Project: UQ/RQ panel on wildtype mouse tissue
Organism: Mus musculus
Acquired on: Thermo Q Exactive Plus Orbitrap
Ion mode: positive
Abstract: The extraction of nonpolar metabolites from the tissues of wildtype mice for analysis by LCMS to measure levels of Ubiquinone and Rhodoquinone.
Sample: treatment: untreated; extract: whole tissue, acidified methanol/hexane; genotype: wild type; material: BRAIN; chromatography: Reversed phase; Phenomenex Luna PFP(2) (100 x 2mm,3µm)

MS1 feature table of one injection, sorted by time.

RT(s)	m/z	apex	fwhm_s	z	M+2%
378	890.648	2.6e4	16	-	-
378	866.682	2.5e4	93	-	-
378	924.781	4.3e4	16	-	-
378	787.605	3.6e4	4	-	-
378	679.466	2.6e4	6	-	-
378	889.659	2.5e4	12	-	-
379	835.577	6.2e4	70	-	-
379	665.462	5.1e4	143	-	-
379	939.739	4.3e4	66	-	-
379	787.618	3.8e4	103	-	-
379	905.645	3.4e4	52	-	-
379	882.666	3.1e4	14	-	-
379	941.716	3.1e4	29	1	-
379	693.458	2.8e4	43	-	-
379	861.625	2.7e4	10	-	-
379	863.639	2.7e4	10	-	-
379	629.608	2.6e4	82	-	-
379	731.410	2.5e4	8	-	-
381	753.553	3.4e4	10	-	-
381	618.623	3.3e4	65	-	-
382	736.553	5.6e4	218	-	-
382	626.402	4.1e4	166	-	-
382	903.756	3.2e4	8	-	-
382	677.464	2.6e4	12	-	-
382	898.775	5.5e4	6	-	-
384	872.777	2.9e4	9	-	-
384	679.477	2.5e4	8	-	-
384	868.700	4.1e4	86	-	-
384	879.603	3.6e4	24	-	-
385	841.694	2.6e4	11	-	-
385	790.536	2.6e4	7	-	-
389	752.535	5.6e4	41	-	-
390	615.591	6.4e4	7	-	-
390	905.640	3.1e4	18	1	-
390	751.535	2.9e4	23	-	-
390	861.622	2.6e4	10	1	-
390	914.739	2.4e4	17	-	-
392	753.546	2.6e4	7	-	-
392	886.708	2.9e4	8	-	-
393	836.555	3.5e4	21	-	-
393	681.492	3.4e4	151	-	-
397	681.489	3.7e4	9	-	-
397	624.596	2.6e4	42	-	-
398	753.559	2.7e4	9	-	-
399	611.598	5.3e4	27	-	-
400	861.612	3.4e4	8	-	-
400	615.622	6.9e4	28	-	-
403	631.625	6.1e4	119	-	-
403	631.550	4.9e4	57	-	-
403	621.438	3.9e4	15	-	-
403	694.634	3.2e4	38	-	-
403	774.426	3.1e4	6	-	-
403	693.454	2.7e4	6	-	-
403	927.717	2.5e4	7	-	-
403	679.464	2.5e4	6	-	-
404	664.624	5.0e4	33	1	-
404	817.472	5.0e4	55	-	-
405	682.637	3.9e4	33	1	-
405	927.704	2.7e4	18	-	-
405	790.532	2.4e4	31	-	-
405	723.510	2.5e4	10	-	-
406	941.716	3.2e4	15	1	-
406	951.679	2.6e4	22	-	-
406	698.661	3.3e4	31	-	-
410	649.433	3.3e4	13	-	-
410	882.659	3.2e4	73	-	-
410	758.595	3.1e4	6	-	-
410	652.630	2.7e4	29	1	-
412	922.741	8.6e4	27	-	-
412	649.441	3.3e4	4	-	-
412	833.566	3.3e4	9	-	-
413	898.753	4.0e4	41	-	-
413	945.734	3.8e4	13	1	-
413	900.818	2.7e4	6	-	-
413	914.738	2.5e4	12	-	-
414	881.648	5.1e4	33	-	-
414	737.559	2.5e4	21	-	-
414	905.616	2.4e4	4	-	-
415	874.796	3.4e4	8	-	-
415	940.746	2.6e4	35	-	-
415	677.473	2.5e4	39	-	-
416	853.172	5.6e4	8	1	70
416	934.712	3.6e4	53	-	-
416	833.587	3.2e4	7	-	-
416	863.632	2.6e4	10	1	-
417	853.743	2.6e4	6	-	-
417	774.428	2.6e4	8	-	-
417	843.701	2.5e4	9	-	-
421	649.433	3.2e4	50	-	-
422	836.569	3.0e4	15	-	-
424	750.535	3.1e4	5	-	-
425	747.561	3.3e4	16	1	-
425	925.698	2.6e4	8	-	-
428	951.692	2.8e4	23	-	-
429	941.711	3.8e4	28	-	-
429	836.561	3.0e4	11	-	-
430	679.481	2.4e4	7	-	-
432	621.432	3.9e4	28	-	-
435	925.716	2.5e4	4	-	-
437	889.668	2.9e4	70	-	-
438	865.677	3.6e4	83	-	-
438	863.643	2.7e4	11	-	-
438	926.713	2.4e4	9	-	-
440	934.695	2.6e4	7	-	-
440	631.533	4.5e4	14	-	-
442	631.551	5.0e4	23	-	-
443	621.436	3.4e4	29	-	-
444	615.616	5.6e4	6	-	-
444	818.581	3.2e4	9	-	-
444	693.455	2.8e4	16	-	-
444	754.569	2.8e4	12	-	-
444	967.673	2.6e4	7	-	-
445	951.689	2.8e4	19	-	-
445	841.528	2.6e4	6	-	-
446	887.702	2.6e4	31	-	-
446	938.729	4.1e4	63	-	-
446	879.604	3.9e4	33	1	-
446	934.720	3.5e4	38	-	-
446	881.638	3.3e4	4	-	-
446	940.741	2.5e4	19	-	-
448	923.763	8.7e4	31	1	39
448	914.736	3.0e4	22	-	-
448	945.731	2.5e4	12	-	-
448	905.649	3.4e4	4	1	-
448	836.564	3.0e4	10	-	-
450	679.470	2.7e4	8	-	-
450	774.573	2.7e4	78	-	-
451	898.746	6.4e4	25	1	-
451	881.650	2.9e4	6	-	-
454	754.563	2.8e4	16	-	-
454	871.725	5.3e4	26	1	-
454	880.625	2.6e4	7	-	-
459	924.770	3.5e4	29	-	-
461	793.551	2.5e4	52	-	-
464	631.535	6.3e4	12	-	-
464	835.578	5.9e4	78	-	-
464	886.702	4.2e4	127	-	-
464	915.696	4.2e4	127	-	-
464	861.612	3.6e4	61	-	-
464	941.708	3.6e4	26	-	-
464	863.642	3.6e4	18	-	-
464	927.709	3.2e4	55	-	-
464	699.401	3.1e4	11	-	-
464	949.690	2.8e4	8	-	-
464	862.526	2.6e4	38	-	-
464	820.513	2.5e4	10	-	-
464	916.681	2.5e4	20	-	-
464	679.473	2.4e4	8	-	-
465	905.641	3.1e4	24	-	-
466	905.637	3.5e4	50	-	-
468	640.588	3.1e4	67	-	-
469	848.653	4.2e4	5	-	-
469	638.603	3.8e4	17	-	-
469	752.540	5.3e4	52	-	-
469	649.436	3.4e4	24	1	-
470	866.685	2.5e4	37	-	-
471	631.551	5.1e4	14	1	-
471	943.716	3.8e4	72	-	-
471	775.570	3.0e4	18	-	-
471	899.726	2.8e4	5	-	-
471	887.710	2.7e4	16	-	-
471	945.729	2.6e4	25	-	-
472	730.425	7.2e4	10	1	-
472	939.736	5.4e4	82	1	-
472	879.611	4.9e4	14	1	-
472	892.686	4.1e4	6	-	-
472	934.726	3.9e4	5	-	-
472	836.567	3.6e4	25	-	-
472	687.387	3.5e4	41	-	-
472	621.439	3.4e4	23	-	-
472	772.513	3.3e4	90	-	-
472	619.425	3.1e4	29	-	-
472	914.738	3.0e4	15	-	-
472	812.625	2.9e4	41	1	-
472	693.458	2.9e4	10	-	-
472	757.441	2.8e4	7	-	-
472	800.545	2.7e4	46	-	-
472	857.673	2.5e4	6	-	-
472	864.642	2.5e4	7	-	-
472	707.472	2.5e4	21	-	-
473	939.730	5.2e4	6	-	-
473	679.477	2.6e4	11	-	-
481	890.648	3.3e4	71	-	-
481	828.549	3.1e4	68	-	-
481	785.587	2.6e4	13	-	-
481	748.551	2.5e4	2	-	-
481	914.729	2.4e4	4	-	-
481	941.712	2.6e4	2	-	-
481	751.538	2.4e4	11	-	-
482	747.582	3.6e4	38	-	-
482	905.646	3.3e4	5	-	-
482	951.694	2.7e4	4	-	-
482	687.387	2.5e4	4	-	-
482	631.536	5.2e4	5	-	-
482	925.707	3.0e4	3	-	-
483	769.557	2.6e4	21	-	-
483	754.566	3.2e4	53	-	-
483	841.532	3.5e4	66	-	-
483	638.613	2.8e4	6	-	-
483	832.593	5.0e4	1	-	-
484	809.591	4.5e4	87	-	-
484	621.441	2.9e4	1	-	-
484	836.574	3.0e4	8	-	-
485	927.701	2.9e4	1	-	-
485	871.725	2.9e4	6	-	-
485	631.552	4.7e4	1	-	-
485	747.564	3.2e4	2	-	-
485	905.641	3.0e4	7	-	-
486	631.537	5.7e4	1	-	-
486	951.695	2.6e4	5	-	-
486	774.573	2.5e4	10	-	-
486	621.433	3.1e4	2	-	-
486	818.584	3.7e4	40	-	-
486	886.696	3.0e4	1	-	-
486	812.623	2.6e4	12	-	-
486	889.670	2.4e4	16	-	-
486	941.711	3.1e4	7	-	-
486	670.424	3.0e4	2	-	-
486	813.624	2.5e4	5	-	-
486	881.653	4.5e4	50	1	-
486	687.384	3.0e4	2	-	-
486	619.428	2.7e4	11	-	-
486	927.713	2.6e4	5	1	-
487	925.728	2.7e4	1	-	-
487	747.581	3.6e4	5	-	-
487	631.535	4.9e4	1	-	-
487	600.472	2.6e4	100	-	-
488	881.648	2.8e4	1	-	-
488	631.553	4.5e4	1	-	-
489	793.562	2.6e4	1	-	-
490	649.434	2.7e4	5	-	-
490	631.536	5.0e4	7	-	-
490	861.608	2.8e4	6	-	-
490	793.551	2.4e4	3	1	-
490	621.437	3.2e4	2	-	-
491	915.705	3.0e4	1	1	-
491	929.191	2.9e4	9	-	-
492	730.433	3.7e4	3	-	-
492	754.559	2.8e4	1	-	-
492	730.423	4.8e4	1	-	-
492	905.645	4.1e4	12	-	-
492	934.696	4.1e4	12	-	-
492	924.770	3.9e4	22	-	-
492	871.724	3.7e4	16	1	-
492	928.191	3.4e4	9	-	-
492	941.713	3.3e4	8	1	-
492	836.574	3.3e4	1	1	-
492	927.191	3.1e4	10	2	-
492	899.731	2.8e4	2	-	-
492	951.691	2.8e4	2	-	-
492	863.644	2.8e4	7	-	-
492	687.387	2.7e4	10	-	-
492	699.408	2.7e4	1	-	-
492	638.615	3.0e4	3	-	-
492	730.559	3.4e4	2	1	-
493	621.427	3.0e4	2	-	-
493	679.481	2.5e4	4	-	-
493	626.405	2.6e4	5	-	-
493	785.589	2.5e4	5	-	-
493	889.667	2.5e4	4	-	-
494	915.700	3.7e4	5	-	-
494	925.732	3.1e4	3	-	-
494	927.712	2.7e4	1	-	-
494	730.424	5.0e4	2	-	-
495	730.432	4.2e4	2	-	-
495	890.649	2.7e4	8	-	-
495	748.551	2.6e4	4	-	-
495	751.530	2.4e4	2	-	-
495	626.581	2.4e4	11	-	-
495	833.590	3.7e4	8	-	-
495	621.437	3.3e4	1	-	-
495	626.403	3.1e4	25	-	-
496	631.552	4.9e4	2	-	-
496	879.610	3.7e4	15	-	-
496	828.551	3.4e4	13	1	-
496	941.714	3.4e4	6	-	-
496	785.584	2.8e4	7	-	-
496	866.686	2.4e4	1	-	-
496	861.610	3.3e4	21	-	-
496	619.422	2.6e4	2	-	-
496	940.746	2.4e4	3	-	-
497	638.605	2.6e4	6	-	-
497	836.574	2.8e4	3	-	-
498	935.708	6.0e4	1	-	-
498	747.582	4.0e4	24	-	-
499	730.424	5.0e4	5	-	-
499	797.586	4.6e4	41	-	-
499	670.424	3.2e4	6	-	-
499	862.526	2.5e4	15	-	-
499	730.436	3.3e4	3	-	-
499	626.581	2.5e4	2	-	-
500	638.615	2.5e4	3	-	-
500	679.476	2.5e4	4	-	-
500	890.652	2.5e4	17	-	-
501	687.402	2.7e4	1	-	-
501	927.720	2.7e4	2	-	-
501	834.598	3.7e4	2	-	-
501	833.590	3.9e4	4	-	-
501	941.724	2.7e4	1	-	-
502	805.557	3.2e4	1	-	-
502	905.637	3.2e4	2	-	-
502	638.613	2.4e4	3	-	-
502	631.552	4.9e4	3	-	-
502	941.714	3.3e4	5	-	-
502	927.711	3.0e4	2	-	-
502	793.550	2.7e4	2	-	-
503	757.580	3.4e4	50	-	-
503	679.481	2.9e4	13	-	-
503	716.557	2.6e4	24	-	-
503	793.556	2.5e4	8	-	-
503	769.557	2.5e4	16	-	-
504	836.581	3.1e4	4	-	-
504	631.536	5.6e4	7	-	-
504	621.438	3.7e4	9	-	-
504	687.386	2.8e4	37	-	-
504	757.452	2.6e4	3	-	-
504	879.611	3.3e4	1	-	-
504	951.692	2.6e4	7	-	-
504	836.566	2.4e4	2	-	-
505	886.713	2.5e4	1	-	-
506	621.427	3.0e4	2	-	-
506	793.554	2.8e4	13	-	-
506	836.584	3.2e4	2	-	-
506	951.680	2.5e4	3	-	-
507	797.583	4.0e4	1	-	-
507	730.424	5.3e4	10	-	-
507	649.435	3.6e4	27	-	-
507	899.750	3.1e4	7	-	-
507	889.670	2.8e4	24	-	-
507	699.401	2.7e4	21	-	-
507	785.586	2.5e4	4	-	-
508	941.718	2.7e4	3	-	-
508	905.638	3.2e4	3	-	-
508	865.685	3.2e4	1	-	-
509	631.552	4.4e4	3	-	-
509	881.651	3.7e4	3	-	-
509	941.706	3.3e4	3	-	-
509	836.572	2.7e4	3	-	-
509	752.543	5.4e4	9	1	-
509	638.616	3.0e4	3	-	-
510	828.551	3.0e4	7	-	-
510	687.400	2.6e4	2	-	-
511	812.626	2.5e4	15	-	-
511	927.715	2.4e4	8	-	-
512	836.587	2.6e4	2	-	-
512	619.427	2.5e4	9	-	-
512	774.581	2.5e4	1	-	-
512	621.435	3.1e4	5	-	-
512	786.480	6.3e4	2	-	-
513	940.740	2.7e4	15	-	-
514	865.678	3.2e4	34	-	-
514	914.735	3.0e4	29	-	-
514	836.573	2.8e4	4	-	-
514	818.583	3.6e4	3	-	-
514	924.770	3.6e4	14	-	-
514	774.578	2.4e4	2	-	-
514	786.503	6.2e4	37	-	-
515	834.593	4.6e4	134	-	-
515	830.557	2.5e4	10	-	-
515	638.616	2.6e4	3	-	-
515	866.685	2.6e4	17	-	-
515	778.570	2.9e4	37	-	-
516	835.580	6.4e4	56	-	-
516	730.423	4.8e4	9	-	-
516	934.694	4.0e4	11	-	-
516	914.746	2.9e4	2	-	-
516	899.731	2.9e4	1	-	-
516	748.546	2.7e4	5	-	-
516	890.651	2.6e4	34	-	-
516	677.470	2.5e4	4	-	-
516	951.695	3.1e4	1	-	-
517	841.532	3.2e4	13	-	-
517	802.479	2.5e4	36	-	-
518	758.599	4.1e4	108	-	-
518	836.567	3.1e4	2	-	-
518	916.693	2.5e4	7	-	-
518	805.561	3.5e4	23	-	-
518	621.437	3.5e4	11	-	-
518	809.597	4.8e4	37	-	-
518	781.601	2.7e4	22	-	-
518	818.585	3.5e4	4	-	-
518	812.630	2.7e4	20	-	-
518	857.661	2.5e4	3	1	-
519	631.536	6.5e4	11	-	-
519	914.734	3.0e4	3	-	-
519	649.439	2.9e4	2	-	-
519	899.748	2.9e4	3	-	-
519	887.708	2.8e4	3	-	-
519	793.554	2.6e4	6	-	-
520	786.481	6.8e4	4	-	-
520	730.434	3.8e4	2	-	-
521	951.693	2.5e4	2	1	-
521	905.642	3.8e4	11	-	-
521	914.726	2.7e4	1	-	-
521	943.710	2.6e4	1	-	-
521	748.551	2.5e4	5	-	-
522	879.610	4.0e4	13	1	-
522	905.651	3.2e4	1	1	-
522	914.735	3.0e4	3	-	-
522	786.505	6.8e4	3	-	-
